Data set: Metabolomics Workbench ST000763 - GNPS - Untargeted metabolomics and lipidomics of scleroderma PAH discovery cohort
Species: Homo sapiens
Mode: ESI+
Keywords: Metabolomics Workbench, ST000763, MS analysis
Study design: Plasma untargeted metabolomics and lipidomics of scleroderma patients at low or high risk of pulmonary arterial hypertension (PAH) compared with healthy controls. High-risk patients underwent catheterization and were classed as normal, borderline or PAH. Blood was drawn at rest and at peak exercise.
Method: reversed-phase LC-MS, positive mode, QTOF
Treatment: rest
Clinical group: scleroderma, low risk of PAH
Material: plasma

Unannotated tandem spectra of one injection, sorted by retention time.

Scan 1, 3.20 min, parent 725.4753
# m/z	Rel. Int.
88.113	91
146.119	52
185.081	43
309.206	42
323.226	333
335.124	1000
335.208	36
335.257	36
367.168	78
367.284	310
381.264	39
381.298	428
383.251	62
413.268	930
437.255	41
441.207	386
443.265	75
542.463	37
605.474	87
607.491	516
615.477	69
629.457	59
665.438	102
665.510	149
665.544	149
665.582	85
666.414	31
666.478	136
667.523	476
689.499	320
689.522	88
690.381	183
708.381	86
708.408	49

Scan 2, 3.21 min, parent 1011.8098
# m/z	Rel. Int.
309.212	54
619.474	45
620.473	42
621.393	30
621.452	45
621.505	90
653.497	31
667.521	861
727.379	32
727.418	27
727.463	175
727.547	161
951.549	31
951.582	28
951.620	229
951.689	149
951.716	257
951.786	31
1011.811	1000

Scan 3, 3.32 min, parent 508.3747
# m/z	Rel. Int.
88.077	30
88.113	727
118.122	39
491.233	24
508.375	1000

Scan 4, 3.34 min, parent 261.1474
# m/z	Rel. Int.
98.975	1000
99.981	91
107.082	75
139.004	86
140.001	381
141.004	248
141.036	237
158.996	103
159.035	69
159.996	298
160.040	295
177.117	97
191.080	125
201.031	77
201.057	129
201.064	103

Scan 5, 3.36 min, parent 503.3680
# m/z	Rel. Int.
83.087	6
88.112	8
100.113	16
101.115	6
119.085	7
186.135	6
309.213	30
323.226	180
335.201	8
383.182	6
383.246	76
421.238	9
443.203	9
443.237	6
443.271	35
443.296	31
443.352	19
485.364	84
501.767	7
503.372	1000

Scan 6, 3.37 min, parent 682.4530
# m/z	Rel. Int.
59.063	78
113.097	27
119.085	78
133.063	38
237.162	55
279.123	38
353.199	26
397.197	34
411.184	100
525.210	87
531.278	119
581.275	112
581.302	39
637.297	111
637.336	653
646.433	29
665.347	231
680.300	37
682.451	1000

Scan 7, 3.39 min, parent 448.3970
# m/z	Rel. Int.
69.039	33
83.049	18
84.083	14
88.118	28
129.054	40
147.067	49
329.261	27
349.332	56
365.217	43
385.335	69
403.336	70
413.295	20
413.322	215
431.334	346
448.396	1000

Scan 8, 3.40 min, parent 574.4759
# m/z	Rel. Int.
88.114	40
135.118	23
149.132	30
184.144	23
213.159	22
277.217	268
279.230	175
409.325	25
425.326	25
460.336	26
473.369	53
475.387	70
487.380	51
503.426	34
514.237	28
521.438	84
539.429	29
539.445	87
557.456	725
574.479	1000

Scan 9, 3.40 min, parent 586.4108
# m/z	Rel. Int.
119.085	122
196.102	32
209.959	36
281.124	41
289.248	66
425.331	60
526.253	46
533.493	36
569.383	1000

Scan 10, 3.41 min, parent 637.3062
# m/z	Rel. Int.
59.061	17
88.109	20
89.116	17
184.077	15
297.119	25
337.025	7
353.194	54
393.086	7
473.135	23
577.208	26
577.230	17
581.233	110
581.264	127
628.930	9
637.313	1000

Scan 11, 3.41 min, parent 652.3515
# m/z	Rel. Int.
88.075	9
88.113	177
100.110	15
261.123	8
262.112	8
262.129	10
413.262	34
592.416	11
635.297	24
652.354	1000

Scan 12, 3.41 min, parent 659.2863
# m/z	Rel. Int.
129.103	28
207.123	28
221.135	15
413.285	30
547.099	11
597.191	36
599.283	84
618.199	49
623.451	98
650.971	75
659.288	1000

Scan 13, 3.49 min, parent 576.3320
# m/z	Rel. Int.
119.086	251
133.065	76
243.098	38
397.199	153
411.181	64
531.273	1000
558.468	41
559.469	138
576.332	907

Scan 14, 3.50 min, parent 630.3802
# m/z	Rel. Int.
100.113	108
119.086	70
133.064	24
240.130	24
263.123	13
397.197	61
411.183	29
531.272	417
630.379	1000

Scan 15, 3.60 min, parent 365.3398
# m/z	Rel. Int.
57.081	60
67.058	423
71.089	234
81.072	143
84.082	164
88.117	434
109.101	986
123.086	176
138.031	140
179.112	213
180.070	160
196.100	222
203.054	113
217.027	117
217.967	176
221.148	177
222.119	325
263.158	258
264.132	1000
278.165	199
278.181	199
280.154	133
281.186	67
282.106	133
282.139	934
282.190	200
305.191	347
323.214	785
347.276	148

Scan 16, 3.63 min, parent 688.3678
# m/z	Rel. Int.
89.061	14
105.071	41
113.135	17
133.084	45
149.025	40
177.110	31
184.074	20
219.089	21
249.115	14
271.139	36
285.166	46
298.308	20
302.099	15
391.275	73
391.290	28
395.210	23
403.229	17
411.201	58
413.206	29
413.227	29
431.228	223
465.164	25
503.303	239
511.237	24
511.257	59
547.435	70
549.264	155
551.285	432
603.487	35
625.417	41
671.307	60
671.345	442
671.400	15
671.500	22
671.528	15
688.367	1000

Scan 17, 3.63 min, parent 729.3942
# m/z	Rel. Int.
59.065	43
479.282	13
537.151	14
625.164	15
691.419	16
694.544	32
712.440	8
729.396	1000

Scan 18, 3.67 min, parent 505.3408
# m/z	Rel. Int.
59.063	199
88.114	7
114.090	6
115.088	20
119.082	8
133.066	31
134.066	10
145.100	11
149.023	13
187.149	6
328.294	9
337.214	12
338.218	21
373.311	8
392.286	9
413.270	8
422.163	7
422.232	11
422.256	9
429.374	9
445.026	9
445.219	7
445.388	9
447.375	27
469.398	14
470.353	22
487.403	8
487.430	6
488.286	29
496.872	26
503.728	10
505.339	1000

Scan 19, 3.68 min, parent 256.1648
# m/z	Rel. Int.
59.051	62
84.081	65
85.041	127
88.114	38
89.062	46
105.035	141
113.032	34
113.952	94
127.085	337
133.082	55
154.976	192
155.081	75
155.112	40
163.075	455
173.097	85
174.010	32
197.088	45
197.136	68
214.152	132
214.162	35
215.134	47
226.140	36
239.146	1000
256.163	477

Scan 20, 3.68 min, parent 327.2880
# m/z	Rel. Int.
57.071	32
77.038	115
83.084	33
84.083	33
88.113	201
98.985	1000
100.116	61
111.118	38
127.086	68
152.062	379
153.069	274
155.083	91
168.052	79
168.067	31
174.989	619
198.163	68
200.144	51
214.149	89
215.024	291
215.149	53
226.114	109
227.086	73
228.083	73
229.098	37
233.031	218
239.238	150
240.159	56
240.169	94
250.995	505
251.043	473
267.036	59
309.280	685
310.163	43
310.182	117
310.317	43
327.289	606

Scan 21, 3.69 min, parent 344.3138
# m/z	Rel. Int.
88.113	52
98.986	82
152.064	32
153.070	57
174.991	75
215.026	58
233.036	59
239.236	69
251.001	86
251.043	39
309.280	506
327.010	181
327.078	1000
327.200	83
327.292	352

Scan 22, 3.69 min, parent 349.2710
# m/z	Rel. Int.
84.079	8
98.980	25
100.111	17
113.059	9
185.008	9
185.026	9
223.159	9
254.004	10
307.178	15
314.937	11
331.944	15
331.996	17
349.270	1000

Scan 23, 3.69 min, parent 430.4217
# m/z	Rel. Int.
88.112	147
135.116	31
197.225	47
219.210	47
237.218	80
283.255	46
293.282	46
307.295	47
325.316	65
359.364	108
377.382	199
395.390	1000
413.328	82
413.365	128
430.424	197

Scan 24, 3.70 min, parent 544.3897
# m/z	Rel. Int.
57.072	18
88.113	234
135.088	41
154.095	19
154.115	29
167.988	41
227.084	83
233.161	36
237.017	24
254.037	37
413.252	80
459.236	17
484.146	17
509.443	53
544.396	1000

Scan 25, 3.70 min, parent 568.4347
# m/z	Rel. Int.
74.100	37
88.113	168
109.104	16
133.066	50
165.093	15
175.145	16
184.077	21
203.171	11
235.199	30
253.219	50
279.231	157
371.264	38
414.270	12
479.417	60
487.452	35
497.433	131
509.255	27
515.456	85
523.346	27
533.450	210
533.473	36
551.460	60
551.484	55
568.431	1000

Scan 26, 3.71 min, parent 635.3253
# m/z	Rel. Int.
163.111	22
219.176	40
223.050	7
271.199	55
279.111	54
297.124	16
335.183	13
361.101	44
467.140	51
523.178	16
523.206	116
573.174	11
573.198	22
579.239	39
579.269	215
633.296	12
635.325	1000

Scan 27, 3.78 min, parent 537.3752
# m/z	Rel. Int.
59.062	52
69.039	44
83.049	32
88.112	77
99.046	93
119.090	38
129.057	184
147.063	64
239.240	271
257.256	75
282.043	59
385.295	873
403.303	960
403.342	70
421.248	96
520.155	133
537.375	1000

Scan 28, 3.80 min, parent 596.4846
# m/z	Rel. Int.
102.128	130
133.064	62
223.047	52
261.226	32
279.223	75
281.247	32
293.260	31
401.336	40
467.128	57
489.063	36
515.484	100
523.201	125
525.465	104
533.476	47
533.497	113
543.476	300
561.345	55
561.486	1000
578.478	95
579.263	485
579.496	542

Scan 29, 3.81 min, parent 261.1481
# m/z	Rel. Int.
59.063	35
82.998	41
88.114	42
96.994	44
98.976	1000
99.979	307
139.006	67
140.002	388
141.008	168
141.039	143
141.054	40
158.995	102
159.021	43
159.033	135
160.002	291
160.038	152
177.068	150
178.051	75
200.052	48
200.061	32
201.028	512
201.060	48
201.076	32
201.124	144
219.109	84
226.145	68
243.197	70
244.116	53

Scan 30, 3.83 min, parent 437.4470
# m/z	Rel. Int.
88.114	146
113.130	32
149.023	675
150.026	302
167.033	118
168.037	58
262.151	58
279.161	70
280.162	115
350.337	58
391.284	125
392.287	1000
437.445	120
